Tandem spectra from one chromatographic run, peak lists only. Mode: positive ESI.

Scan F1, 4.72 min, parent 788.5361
HIGH	337.2738	788.5356
MID	771.5161
LOW	184.0722	599.5030	647.5034	753.5080

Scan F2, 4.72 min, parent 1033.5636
HIGH	643.2903	1033.5696
MID	413.2664

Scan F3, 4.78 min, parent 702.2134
HIGH	702.2138
MID	341.0176	355.0688	371.1011	429.0882	445.1199
LOW	223.0632	281.0506	644.2966	667.1772

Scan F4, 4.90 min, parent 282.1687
HIGH	151.0282	152.0293	282.1667
MID	149.0237	150.0249	180.9794	208.0965
LOW	199.1481	206.0896	207.0928

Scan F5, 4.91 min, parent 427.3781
HIGH	165.0882	409.3582	410.3567
MID	111.0437	129.0536	205.1160	383.1767	395.3614	409.3839	410.4044

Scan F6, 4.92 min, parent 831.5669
HIGH	831.5664
MID	413.2646	441.2969
LOW	184.0710	219.1750	646.4734	646.4991	690.5089	749.4916	814.5455

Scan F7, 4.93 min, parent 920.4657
HIGH	505.2038
MID	833.4396
LOW	503.1895	625.5118	643.5375	799.4938	833.4931	860.5113	885.5314	903.5529

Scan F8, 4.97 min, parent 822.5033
HIGH	804.5516
MID	184.0728
LOW	604.3355	639.4398	763.4274

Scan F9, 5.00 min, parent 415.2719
HIGH	415.2730
LOW	85.0667	119.0842	177.0883	191.1047	205.1205	303.1422	341.3013	359.3194	398.3752

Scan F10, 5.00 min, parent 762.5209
HIGH	573.4859	762.5107
LOW	184.0718	313.2678	425.3394	621.4871	744.5406	745.5045

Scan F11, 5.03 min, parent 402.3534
HIGH	385.3346
MID	111.0438	353.3032
LOW	88.1129	129.0558	143.0670	213.1823	301.1421	367.3353	367.3574

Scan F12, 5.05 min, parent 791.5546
HIGH	184.0704	338.2823	339.3069	340.2977	606.5551
MID	339.2843	602.5101	650.5092	774.5108	774.5391

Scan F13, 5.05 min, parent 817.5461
HIGH	817.5439
MID	632.3361	688.3962	744.4562
LOW	163.1099	219.1733	470.2273	526.2889	576.2699	800.5197

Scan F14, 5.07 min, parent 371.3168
HIGH	129.0530	371.3198
MID	59.0639	101.0604	111.0439	241.1719	259.1813	336.3330	354.3392	354.3566

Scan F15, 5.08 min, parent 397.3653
HIGH	59.0636	119.0297	285.1631	355.3238	379.3152
MID	123.1199	173.0385	333.3087	365.3290	379.3860

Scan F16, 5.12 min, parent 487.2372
HIGH	417.1573	487.2377
LOW	97.0825	147.0255	147.1198	209.0808	210.9848	229.0110	301.1401	305.0319

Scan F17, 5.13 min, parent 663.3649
HIGH	663.3647
MID	59.0630
LOW	197.0731	525.8900	542.9032	551.3185	607.3997

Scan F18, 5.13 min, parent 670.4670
HIGH	653.4518
MID	519.3674	653.5066	670.4595
LOW	119.0844	239.2361	385.2805	385.3018	501.3527	635.5084

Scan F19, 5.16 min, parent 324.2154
HIGH	149.0215	279.1548
MID	86.0999	88.1128	205.0817	279.1086	307.2514
LOW	195.1062

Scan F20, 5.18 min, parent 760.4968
HIGH	619.4672	760.4902
MID	184.0716
LOW	575.4969	700.4864	702.4745	702.4964	702.5184	704.3843	743.4341

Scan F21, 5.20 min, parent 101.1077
HIGH	101.1088
MID	59.0631
LOW	60.0466

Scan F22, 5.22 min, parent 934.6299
HIGH	934.6408
MID	749.4258
LOW	415.1759	527.2995	581.2405	637.3061	675.3542	693.3661	731.4199	805.4919

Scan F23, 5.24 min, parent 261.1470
HIGH	98.9749	99.9798	141.0025
MID	159.0029	201.0198	201.0614
LOW	158.9954	159.0305	160.0351	226.1855

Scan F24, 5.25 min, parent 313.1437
HIGH	91.0541	149.0230
MID	205.0837
LOW	59.0653	170.0732	212.1277	239.0690	295.2641	296.1385	296.1694

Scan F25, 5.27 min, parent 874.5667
HIGH	691.4686	815.4599

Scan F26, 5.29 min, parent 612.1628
HIGH	281.0480	297.0805	355.0692	612.1617
MID	223.0625	595.1328
LOW	207.0324	299.0574	373.0828	595.1582

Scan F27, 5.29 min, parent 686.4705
HIGH	391.2847
MID	149.0228	279.1612	545.4543	686.4724
LOW	167.0351	205.0861	261.1451	408.3092	645.2972

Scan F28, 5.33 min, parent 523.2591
HIGH	523.2622
MID	159.0781
LOW	107.0490	131.0510	131.0842	131.0953	144.0559	159.0180	253.1255	271.1411

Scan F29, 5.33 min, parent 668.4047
HIGH	595.3201	651.3806
MID	668.4039
LOW	159.0796	215.1409	231.0759	253.1233	361.2710	539.2532	539.2767

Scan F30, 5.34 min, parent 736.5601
HIGH	678.5057
MID	184.0725	595.4688
LOW	197.0776	719.5222

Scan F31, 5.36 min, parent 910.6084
HIGH	725.5485
MID	852.5496
LOW	184.0731	850.5438

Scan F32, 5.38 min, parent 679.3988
HIGH	184.0727
MID	185.0758
LOW	59.0620	621.3434	677.3511

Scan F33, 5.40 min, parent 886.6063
HIGH	828.5559
MID	701.5435
LOW	184.0721	700.5356

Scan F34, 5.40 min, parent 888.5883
HIGH	830.5581	888.5903
LOW	184.0729	185.0761	699.5295	702.5461	703.5505	829.5630

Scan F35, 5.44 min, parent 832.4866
HIGH	832.4951
LOW	184.0727	185.0743	186.0797	647.5044	649.5187	691.4722	789.4424	815.4566	828.5626

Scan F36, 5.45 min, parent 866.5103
HIGH	779.5363
MID	184.0722
LOW	589.5295	778.5195	778.5470	800.5429	806.5458	806.5770	807.4337	808.5751

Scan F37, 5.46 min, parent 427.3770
HIGH	185.1167	410.3994
MID	139.1092
LOW	71.0897	137.1308	297.2580	315.2495	409.3795	410.3624	410.4192

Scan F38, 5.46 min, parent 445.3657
HIGH	445.3666
MID	185.1159	186.1197	428.3860
LOW	139.0724	315.2480	316.2594	396.3527	427.3369	427.3757

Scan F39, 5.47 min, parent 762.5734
HIGH	704.5222
MID	184.0723	621.4865

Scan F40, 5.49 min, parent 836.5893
HIGH	778.5379
MID	836.5812
LOW	184.0729	651.5344

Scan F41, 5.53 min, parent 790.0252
HIGH	778.5372	779.5422
MID	184.0724	601.5185	617.4540	741.4393	790.0231
LOW	618.4553	648.4937	742.4502

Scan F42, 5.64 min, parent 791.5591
HIGH	602.5185
MID	650.5116	733.5507
LOW	184.0731	601.5112	622.5031	754.5391	755.5408	774.5238	774.5621

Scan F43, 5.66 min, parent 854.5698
HIGH	854.5664
MID	184.0723
LOW	577.5170	837.5444	851.8311

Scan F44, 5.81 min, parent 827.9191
HIGH	184.0722	806.5679	807.5692
MID	644.4692	768.4676	808.5916
LOW	756.5623	769.5302	802.5410	805.5613

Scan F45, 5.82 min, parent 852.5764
HIGH	669.4837	793.4763
MID	794.5577
LOW	184.0728	647.5005

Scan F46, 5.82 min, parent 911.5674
HIGH	651.5337	911.5631
LOW	341.3075	726.5486	780.5522	851.4785

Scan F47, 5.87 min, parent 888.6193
HIGH	628.5378	830.5695
LOW	184.0724	341.3058	342.3095	627.5327	703.5578

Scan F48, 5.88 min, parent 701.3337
HIGH	184.0721

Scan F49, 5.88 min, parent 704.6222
HIGH	184.0728
MID	185.0759
LOW	86.0975	125.0003	686.5677	702.3281

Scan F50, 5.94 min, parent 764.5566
HIGH	623.5022
MID	706.5378
LOW	184.0722	337.2727

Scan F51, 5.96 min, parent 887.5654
HIGH	627.5347	887.5564
MID	702.5478	827.4747
LOW	341.3044	784.4310	805.5629	805.5899	829.5363	829.6031

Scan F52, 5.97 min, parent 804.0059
HIGH	184.0723	745.5516
MID	621.4830	745.4809
LOW	413.2703	620.4754	649.5162	782.5829	783.6008	801.9998

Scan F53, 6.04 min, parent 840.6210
HIGH	655.5554	782.5695
MID	699.5280
LOW	184.0722	653.5505	654.5524	657.4813	698.5192	781.4732

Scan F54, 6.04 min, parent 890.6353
HIGH	832.5833
MID	890.6320
LOW	184.0723	630.5561	807.5715

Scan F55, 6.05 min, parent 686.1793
HIGH	355.0706	686.1827
MID	281.0511	371.1015
LOW	223.0638	267.0018	297.0859	341.0157	391.2833	429.0872

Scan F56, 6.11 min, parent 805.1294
HIGH	184.0728
LOW	185.0812	550.3461	782.5611	783.5821

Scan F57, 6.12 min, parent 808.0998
HIGH	184.0730
MID	185.0759
LOW	86.0979	125.0002	186.0773	804.9961

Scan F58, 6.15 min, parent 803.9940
HIGH	184.0741	782.5685	783.5753
MID	784.5676
LOW	185.0809	339.2871	662.5051	732.5461	745.4744	784.5967

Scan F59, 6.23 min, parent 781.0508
HIGH	184.0734	760.5743
MID	185.0758	597.4935	721.4586	721.4919	758.5704	759.5697	761.5914	762.5721

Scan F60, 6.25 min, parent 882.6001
HIGH	882.5987
LOW	184.0738	605.5486	782.5676	865.5804

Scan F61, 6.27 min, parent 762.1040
HIGH	184.0729
MID	185.0767	186.0777
LOW	86.0992	124.9995	187.0767	758.5666	760.5770

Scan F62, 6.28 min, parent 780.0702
HIGH	758.5632	759.5692
MID	184.0725	760.5691
LOW	185.0760	597.4927	624.5067	638.5099	721.4572	721.4831

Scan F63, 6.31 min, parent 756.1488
HIGH	184.0723
LOW	185.0716

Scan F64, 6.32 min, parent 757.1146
HIGH	184.0718
LOW	86.0977	124.9970	185.0733	732.5564	733.5270	754.5344

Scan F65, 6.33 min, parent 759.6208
HIGH	184.0730
MID	185.0756	757.1503
LOW	86.0980	125.0002	496.3393	497.3423	576.5036

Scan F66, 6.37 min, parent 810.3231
HIGH	184.0724
MID	185.0755
LOW	124.9993	186.0772	808.0035

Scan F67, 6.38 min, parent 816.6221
HIGH	675.5317	758.5668
LOW	184.0722	389.3041	631.5584	808.5843

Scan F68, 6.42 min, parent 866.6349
HIGH	725.5493	808.5853
LOW	184.0726

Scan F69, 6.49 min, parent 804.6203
HIGH	649.5195	746.5696
MID	184.0731
LOW	621.4736	621.4993	663.5110	663.5402	745.4766	782.5562	785.5845

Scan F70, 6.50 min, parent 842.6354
HIGH	701.5489	784.5842
LOW	184.0727	657.5720	659.4980	783.4921

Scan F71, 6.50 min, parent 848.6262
HIGH	790.5740
LOW	184.0723

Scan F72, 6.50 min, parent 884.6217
HIGH	884.6143
LOW	184.0724	699.5279	784.5844

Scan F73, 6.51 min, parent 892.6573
HIGH	834.5972	892.6516
MID	874.6511
LOW	184.0719	264.2671	548.5339	549.5428	550.5454	707.5797	809.5888

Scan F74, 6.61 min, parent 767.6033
HIGH	626.5209
MID	184.0733
LOW	185.0762	625.5185

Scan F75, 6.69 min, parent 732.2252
HIGH	184.0730
LOW	124.9996	185.0754	591.5249	714.6035

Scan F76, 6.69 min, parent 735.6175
HIGH	184.0725
MID	185.0751
LOW	86.0972	124.9998	479.3314	496.3373	497.3433	733.2266

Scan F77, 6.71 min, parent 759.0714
HIGH	184.0724
MID	734.5698	735.5688	756.5526	757.5463
LOW	124.9977	185.0746	600.5110	723.4915	759.0662

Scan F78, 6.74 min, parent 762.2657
HIGH	184.0731
MID	185.0762
LOW	86.0979	124.9999	186.0781	760.1568

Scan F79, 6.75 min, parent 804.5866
HIGH	804.5848
LOW	184.0735	619.5674	663.5331

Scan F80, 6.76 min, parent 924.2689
HIGH	924.2762
MID	371.1004	445.1211	651.5345
LOW	281.0519	341.0126	355.0715	429.0892	519.1416	889.2306

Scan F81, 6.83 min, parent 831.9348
HIGH	184.0716	810.6002	811.6017
MID	690.5460	786.6016	811.6542	812.5922
LOW	185.0751	646.5511	828.9412

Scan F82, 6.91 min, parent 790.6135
HIGH	790.6035
LOW	184.0732	185.0762	186.0780	187.0813	605.5517	649.5194	651.5349

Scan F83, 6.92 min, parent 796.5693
HIGH	655.5506	796.5744
MID	653.5397	654.5449
LOW	184.0724	627.5358	652.5355

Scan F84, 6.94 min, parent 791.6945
HIGH	651.5325
MID	184.0728	606.5507	650.5168
LOW	185.0761	186.0766	649.5164	748.4965

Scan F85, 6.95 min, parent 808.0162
HIGH	184.0728
MID	786.6038	787.6042
LOW	185.0759	625.5153	652.5400	666.5469	749.5078	749.5897	788.6064

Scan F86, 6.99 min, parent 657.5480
HIGH	311.2567	312.2607
MID	385.2739	386.2812	622.4841	640.4973
LOW	293.2198	294.2350	580.3587	622.5244

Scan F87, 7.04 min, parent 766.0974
HIGH	625.5176
MID	378.2720	379.2859	387.2849	388.2918	624.5358	723.4917
LOW	184.0726	389.2961	603.5341

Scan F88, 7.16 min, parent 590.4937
HIGH	590.4861
LOW	133.0874	177.1126	291.2224	573.3950

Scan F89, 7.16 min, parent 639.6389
HIGH	639.6420
MID	88.1124
LOW	264.2711	504.5201	534.5131	534.5353	552.5171	552.5444	622.2980	622.3184

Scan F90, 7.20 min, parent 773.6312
HIGH	632.5574
MID	184.0724	630.5551	631.5558	755.6252
LOW	185.0753	264.2684	265.2690	575.5543	593.5615

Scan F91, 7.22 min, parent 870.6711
HIGH	812.6151
MID	729.5785
LOW	184.0720	685.6095

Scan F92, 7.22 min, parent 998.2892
HIGH	998.2896
MID	371.1023
LOW	281.0509	341.0176	355.0709	429.0883	445.1182	503.1089	519.1390	963.2539

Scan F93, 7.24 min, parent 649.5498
HIGH	631.5884	631.6288
MID	59.0628	467.3823	599.5159
LOW	378.2845

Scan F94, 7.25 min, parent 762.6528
HIGH	184.0725
LOW	86.0977	124.9996	185.0746	492.3449	510.3564	579.5309	760.1721

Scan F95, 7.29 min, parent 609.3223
HIGH	574.4887	609.3256
MID	313.2750	314.2759
LOW	261.2239	280.1199	282.1335	335.2538	336.2640	592.4931

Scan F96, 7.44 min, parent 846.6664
HIGH	705.5812	788.6165
LOW	184.0732

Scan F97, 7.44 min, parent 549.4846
HIGH	264.2678	265.2726
MID	531.5334
LOW	237.2222	252.2674	253.2743	282.2791	283.2832	284.2919	519.5312

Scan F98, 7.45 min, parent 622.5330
HIGH	587.5021
MID	325.2729	337.2682	605.5040	605.5311	622.5302
LOW	299.2521	323.2469	327.2892	339.2885

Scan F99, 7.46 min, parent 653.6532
HIGH	653.6565
MID	88.1128
LOW	264.2670	341.2993	530.5293	548.5385	548.5588	566.5457	566.5654	636.5217

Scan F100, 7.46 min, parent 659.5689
HIGH	313.2744	314.2781
MID	386.2775	624.5069	642.5146
LOW	293.2270	294.2304	311.2374	312.2391	385.2748

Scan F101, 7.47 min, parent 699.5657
HIGH	699.5640
LOW	59.0636	447.2491	454.3612	579.5280	601.4910	601.5139	626.4171	682.5081	697.3165

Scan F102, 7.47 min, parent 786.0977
HIGH	184.0727
LOW	605.5546	644.5709	726.5108	727.5367	760.5645	761.6107	782.5625	782.5999	783.5818

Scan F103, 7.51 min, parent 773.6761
HIGH	184.0726	632.5667
LOW	631.5612	755.6409

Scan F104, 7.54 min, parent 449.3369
HIGH	449.3363
MID	59.0630

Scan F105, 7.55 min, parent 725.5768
HIGH	665.4601
MID	609.3977	664.4570
LOW	496.2723	497.2733	552.3339	553.3367	608.3942

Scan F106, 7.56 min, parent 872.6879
HIGH	731.5967	814.6292
MID	687.6281
LOW	184.0726	813.5507

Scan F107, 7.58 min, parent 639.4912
HIGH	639.4958
LOW	338.2850	339.2816	340.2874	341.2948	342.2980	604.5290	622.2963	622.5452	637.4707

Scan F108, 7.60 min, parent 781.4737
HIGH	390.3040	640.5743
MID	389.3036	392.2930	393.2937	418.3424	781.4725
LOW	119.0264	417.3333	663.4533

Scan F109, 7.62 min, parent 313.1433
HIGH	91.0558	149.0233
MID	205.0844
LOW	57.0727	71.0872	81.0699	95.0843	109.1000	121.0286

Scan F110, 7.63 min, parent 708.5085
HIGH	708.5090
MID	663.4530
LOW	439.1974	439.2191	495.2643	551.3255	607.3889	667.2295

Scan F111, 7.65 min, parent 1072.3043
HIGH	1072.3032
LOW	281.0510	355.0686	371.1011	429.0855	445.1210	503.1061	664.4584	665.4598	1037.2655

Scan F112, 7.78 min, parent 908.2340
HIGH	908.2394
MID	371.1013
LOW	281.0496	297.0820	341.0183	355.0700	429.0882	445.1202	503.1100	519.1397

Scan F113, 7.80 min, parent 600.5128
HIGH	600.5201
MID	327.2554	355.2839	383.3152	495.4348
LOW	211.2060	439.3732	467.4035	523.4644	583.5032

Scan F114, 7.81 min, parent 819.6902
HIGH	819.6868
MID	761.5890
LOW	184.0723	606.6269	636.6226	640.6279	760.6205	802.6731	813.6932	817.0577

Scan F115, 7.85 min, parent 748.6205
HIGH	607.5654
LOW	184.0728	385.2723

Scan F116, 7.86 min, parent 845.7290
HIGH	787.6636
MID	184.0720
LOW	660.5936	758.5715	769.6747	786.4529	787.5831	810.6780	827.7450	828.7015

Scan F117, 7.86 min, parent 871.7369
HIGH	813.6746
MID	592.4925	593.4969
LOW	184.0716	301.1389	302.1434	303.1441	591.4907	811.6539	812.5255

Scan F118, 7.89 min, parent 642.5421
HIGH	385.2746	642.5372
MID	625.5219
LOW	240.2685	293.2310	311.2407	533.4590	607.5679	624.5834

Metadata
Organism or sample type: Mus musculus
Run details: genotype: mdx/mTR mutant; material: tibialis anterior skeletal muscle; method: positive mode; health: muscular dystrophy model
Dataset: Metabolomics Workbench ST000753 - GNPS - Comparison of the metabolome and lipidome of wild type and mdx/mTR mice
